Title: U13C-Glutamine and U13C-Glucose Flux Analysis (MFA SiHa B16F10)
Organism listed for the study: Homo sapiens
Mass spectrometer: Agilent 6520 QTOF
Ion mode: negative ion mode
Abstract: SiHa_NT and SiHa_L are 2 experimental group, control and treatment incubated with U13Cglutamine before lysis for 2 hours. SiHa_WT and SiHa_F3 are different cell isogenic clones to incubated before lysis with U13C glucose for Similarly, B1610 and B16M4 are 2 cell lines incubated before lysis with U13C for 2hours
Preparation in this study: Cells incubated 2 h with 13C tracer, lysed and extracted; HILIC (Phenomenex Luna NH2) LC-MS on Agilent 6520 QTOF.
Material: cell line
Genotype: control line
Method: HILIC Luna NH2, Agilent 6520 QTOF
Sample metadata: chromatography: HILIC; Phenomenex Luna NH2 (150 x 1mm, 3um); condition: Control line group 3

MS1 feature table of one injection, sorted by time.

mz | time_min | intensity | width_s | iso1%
120.042 | 8.10 | 1.5e3 | 33 | -
223.048 | 8.10 | 1.4e3 | 4 | -
522.034 | 8.10 | 1.4e3 | 51 | -
767.539 | 8.10 | 1.2e3 | 111 | -
724.526 | 8.12 | 1.9e3 | 73 | -
841.541 | 8.12 | 1.4e3 | 44 | 53
284.268 | 8.12 | 1.2e3 | 10 | -
787.034 | 8.12 | 1.1e3 | 48 | -
751.076 | 8.14 | 3.4e3 | 37 | -
179.052 | 8.14 | 3.1e3 | 33 | -
626.061 | 8.14 | 2.2e3 | 42 | -
381.108 | 8.14 | 1.2e3 | 25 | -
127.006 | 8.14 | 1.1e3 | 30 | -
537.005 | 8.15 | 2.6e3 | 56 | -
79.957 | 8.15 | 2.5e3 | 53 | -
646.046 | 8.15 | 2.4e3 | 50 | -
850.560 | 8.15 | 1.5e3 | 64 | -
824.548 | 8.15 | 1.4e3 | 24 | -
999.110 | 8.17 | 1.8e3 | 33 | -
523.028 | 8.19 | 1.9e3 | 52 | -
304.132 | 8.19 | 1.3e3 | 21 | -
272.999 | 8.20 | 2.8e3 | 59 | -
417.072 | 8.20 | 1.6e3 | 50 | -
330.120 | 8.20 | 1.3e3 | 8 | -
168.023 | 8.20 | 1.2e3 | 30 | -
502.050 | 8.20 | 1.1e3 | 47 | -
286.098 | 8.24 | 1.1e3 | 29 | -
265.046 | 8.25 | 3.7e3 | 25 | -
877.625 | 8.25 | 1.1e3 | 29 | -
203.050 | 8.30 | 2.9e3 | 33 | -
289.057 | 8.35 | 1.4e3 | 36 | -
259.097 | 8.37 | 1.3e3 | 13 | -
193.052 | 8.39 | 2.0e3 | 64 | -
417.999 | 8.39 | 1.9e3 | 72 | -
227.198 | 8.39 | 1.7e3 | 29 | -
347.090 | 8.39 | 1.1e3 | 14 | -
833.602 | 8.39 | 1.1e3 | 40 | -
307.110 | 8.40 | 1.9e3 | 35 | 26
574.492 | 8.42 | 2.6e3 | 56 | -
196.026 | 8.45 | 2.1e3 | 43 | -
328.149 | 8.47 | 1.9e3 | 26 | -
343.089 | 8.47 | 1.0e3 | 12 | -
327.029 | 8.49 | 1.9e3 | 11 | 20
183.960 | 8.49 | 1.7e3 | 35 | -
339.034 | 8.49 | 1.4e3 | 10 | -
572.482 | 8.50 | 1.3e3 | 77 | -
171.134 | 8.50 | 1.1e3 | 29 | -
813.546 | 8.52 | 2.3e3 | 72 | -
141.016 | 8.52 | 1.1e3 | 12 | -
273.120 | 8.54 | 1.4e3 | 16 | -
245.093 | 8.54 | 1.2e3 | 31 | -
725.525 | 8.54 | 1.2e3 | 70 | -
576.493 | 8.55 | 1.4e3 | 44 | 38
279.036 | 8.55 | 1.3e3 | 19 | -
304.057 | 8.57 | 1.6e3 | 8 | -
289.059 | 8.57 | 1.2e3 | 8 | -
575.495 | 8.60 | 1.1e3 | 54 | -
823.566 | 8.62 | 1.4e3 | 51 | -
388.126 | 8.62 | 1.2e3 | 16 | -
779.565 | 8.62 | 1.0e3 | 20 | -
290.062 | 8.64 | 1.2e3 | 25 | -
265.045 | 8.65 | 1.0e3 | 32 | -
824.553 | 8.68 | 1.4e3 | 51 | -
822.564 | 8.72 | 2.5e3 | 53 | -
802.565 | 8.72 | 1.0e3 | 52 | -
307.108 | 8.73 | 1.9e3 | 26 | -
684.597 | 8.73 | 1.9e3 | 72 | -
444.136 | 8.73 | 1.4e3 | 13 | -
343.087 | 8.75 | 1.2e3 | 18 | -
825.550 | 8.75 | 1.2e3 | 65 | -
329.089 | 8.77 | 2.5e3 | 40 | -
259.108 | 8.77 | 1.4e3 | 15 | -
445.205 | 8.77 | 1.1e3 | 9 | -
388.124 | 8.79 | 1.6e3 | 7 | -
232.920 | 8.79 | 1.5e3 | 43 | -
417.070 | 8.79 | 1.5e3 | 13 | -
120.046 | 8.79 | 1.4e3 | 19 | -
680.565 | 8.79 | 1.2e3 | 39 | -
635.207 | 8.80 | 3.2e3 | 106 | -
821.567 | 8.80 | 2.9e3 | 57 | -
130.082 | 8.80 | 2.4e3 | 35 | -
164.069 | 8.80 | 1.2e3 | 9 | -
444.133 | 8.82 | 2.2e3 | 64 | -
290.058 | 8.82 | 1.1e3 | 11 | -
215.028 | 8.83 | 3.1e3 | 11 | -
330.085 | 8.83 | 1.7e3 | 6 | -
279.039 | 8.83 | 1.4e3 | 15 | -
838.553 | 8.83 | 1.1e3 | 59 | -
270.998 | 8.85 | 2.4e3 | 15 | -
220.050 | 8.85 | 1.6e3 | 37 | -
210.928 | 8.85 | 1.5e3 | 40 | -
571.493 | 8.85 | 1.4e3 | 55 | -
204.062 | 8.88 | 1.6e3 | 10 | -
341.029 | 8.88 | 1.4e3 | 47 | -
796.548 | 8.90 | 3.3e3 | 70 | 53
636.210 | 8.90 | 1.5e3 | 106 | -
176.005 | 8.92 | 2.8e3 | 35 | -
326.027 | 8.92 | 1.7e3 | 10 | -
804.599 | 8.92 | 1.7e3 | 80 | 67
276.048 | 8.92 | 1.5e3 | 33 | -
316.059 | 8.92 | 1.3e3 | 36 | -
520.108 | 8.92 | 1.1e3 | 65 | -
754.548 | 8.93 | 2.1e3 | 82 | -
682.578 | 8.93 | 1.4e3 | 46 | 48
703.533 | 8.93 | 1.2e3 | 31 | -
331.097 | 8.95 | 1.9e3 | 22 | -
778.559 | 8.95 | 1.8e3 | 52 | 54
423.089 | 8.95 | 1.1e3 | 33 | -
776.551 | 8.97 | 2.6e3 | 90 | -
846.583 | 8.97 | 1.4e3 | 27 | -
234.077 | 8.97 | 1.4e3 | 43 | -
572.480 | 8.97 | 1.1e3 | 12 | -
997.014 | 8.98 | 1.6e3 | 66 | -
750.541 | 9.00 | 3.3e3 | 67 | 59
702.532 | 9.00 | 2.2e3 | 69 | -
801.547 | 9.00 | 2.2e3 | 48 | -
164.067 | 9.00 | 1.1e3 | 33 | -
183.958 | 9.00 | 1.1e3 | 21 | -
274.049 | 9.02 | 3.8e3 | 40 | -
755.552 | 9.02 | 1.2e3 | 82 | -
250.048 | 9.02 | 1.1e3 | 7 | -
231.130 | 9.02 | 1.0e3 | 49 | -
727.545 | 9.03 | 3.3e3 | 85 | 32
768.546 | 9.03 | 3.0e3 | 66 | 44
806.581 | 9.03 | 1.4e3 | 27 | -
124.104 | 9.03 | 1.1e3 | 16 | -
782.564 | 9.05 | 3.5e3 | 89 | 53
259.108 | 9.05 | 1.5e3 | 16 | -
445.210 | 9.05 | 1.3e3 | 9 | -
417.071 | 9.07 | 1.6e3 | 49 | -
250.036 | 9.07 | 1.3e3 | 14 | -
346.087 | 9.07 | 1.1e3 | 38 | -
326.030 | 9.08 | 1.9e3 | 62 | -
332.088 | 9.08 | 1.6e3 | 7 | -
777.556 | 9.08 | 1.3e3 | 89 | -
178.005 | 9.08 | 1.2e3 | 45 | -
290.061 | 9.10 | 1.4e3 | 6 | -
572.484 | 9.10 | 1.1e3 | 23 | -
339.031 | 9.12 | 3.0e3 | 61 | -
120.047 | 9.13 | 1.9e3 | 6 | -
327.025 | 9.15 | 3.0e3 | 60 | -
346.092 | 9.15 | 1.3e3 | 10 | -
157.118 | 9.17 | 1.2e3 | 12 | -
190.045 | 9.18 | 2.3e3 | 11 | -
423.096 | 9.18 | 1.1e3 | 14 | -
519.109 | 9.20 | 2.7e3 | 67 | -
304.060 | 9.20 | 2.6e3 | 82 | -
155.041 | 9.20 | 2.0e3 | 20 | -
637.206 | 9.20 | 1.9e3 | 80 | -
332.082 | 9.20 | 1.5e3 | 7 | -
245.091 | 9.22 | 3.2e3 | 28 | -
120.043 | 9.22 | 2.1e3 | 47 | -
846.565 | 9.22 | 1.3e3 | 12 | -
178.007 | 9.22 | 1.0e3 | 9 | -
289.057 | 9.23 | 1.4e3 | 17 | -
521.112 | 9.23 | 1.4e3 | 39 | -
115.018 | 9.23 | 1.3e3 | 11 | -
217.108 | 9.23 | 1.2e3 | 19 | -
368.243 | 9.25 | 1.8e3 | 45 | -
316.060 | 9.27 | 1.6e3 | 29 | -
423.091 | 9.27 | 1.4e3 | 12 | -
373.121 | 9.27 | 1.2e3 | 25 | -
330.079 | 9.28 | 2.1e3 | 11 | -
276.046 | 9.28 | 2.0e3 | 34 | -
309.080 | 9.28 | 1.7e3 | 16 | 34
402.134 | 9.28 | 1.5e3 | 45 | -
297.023 | 9.28 | 1.1e3 | 14 | -
341.032 | 9.30 | 1.0e3 | 10 | -
307.108 | 9.32 | 2.2e3 | 41 | -
217.065 | 9.33 | 2.6e3 | 13 | -
217.029 | 9.33 | 2.1e3 | 8 | -
682.576 | 9.33 | 1.2e3 | 52 | -
178.005 | 9.35 | 1.2e3 | 8 | -
343.093 | 9.37 | 1.3e3 | 61 | -
781.569 | 9.38 | 3.7e3 | 87 | -
332.912 | 9.38 | 1.3e3 | 17 | -
222.039 | 9.38 | 1.3e3 | 40 | -
315.112 | 9.38 | 1.1e3 | 15 | -
130.079 | 9.40 | 2.0e3 | 10 | -
405.140 | 9.40 | 1.7e3 | 56 | -
317.095 | 9.42 | 1.4e3 | 7 | -
187.105 | 9.42 | 1.3e3 | 26 | -
332.085 | 9.43 | 2.0e3 | 15 | -
286.099 | 9.45 | 2.6e3 | 17 | -
279.041 | 9.45 | 1.7e3 | 6 | -
288.980 | 9.45 | 1.3e3 | 12 | -
435.082 | 9.45 | 1.1e3 | 31 | -
193.057 | 9.47 | 2.4e3 | 19 | -
826.558 | 9.47 | 1.7e3 | 68 | -
333.099 | 9.47 | 1.5e3 | 42 | -
846.544 | 9.47 | 1.2e3 | 28 | -
364.118 | 9.47 | 1.2e3 | 11 | -
271.151 | 9.48 | 1.2e3 | 15 | -
419.143 | 9.48 | 1.0e3 | 9 | -
367.028 | 9.50 | 1.5e3 | 7 | -
423.091 | 9.50 | 1.0e3 | 8 | -
330.082 | 9.52 | 2.3e3 | 15 | -
327.032 | 9.52 | 2.2e3 | 10 | -
130.083 | 9.53 | 1.7e3 | 9 | -
289.059 | 9.53 | 1.6e3 | 15 | -
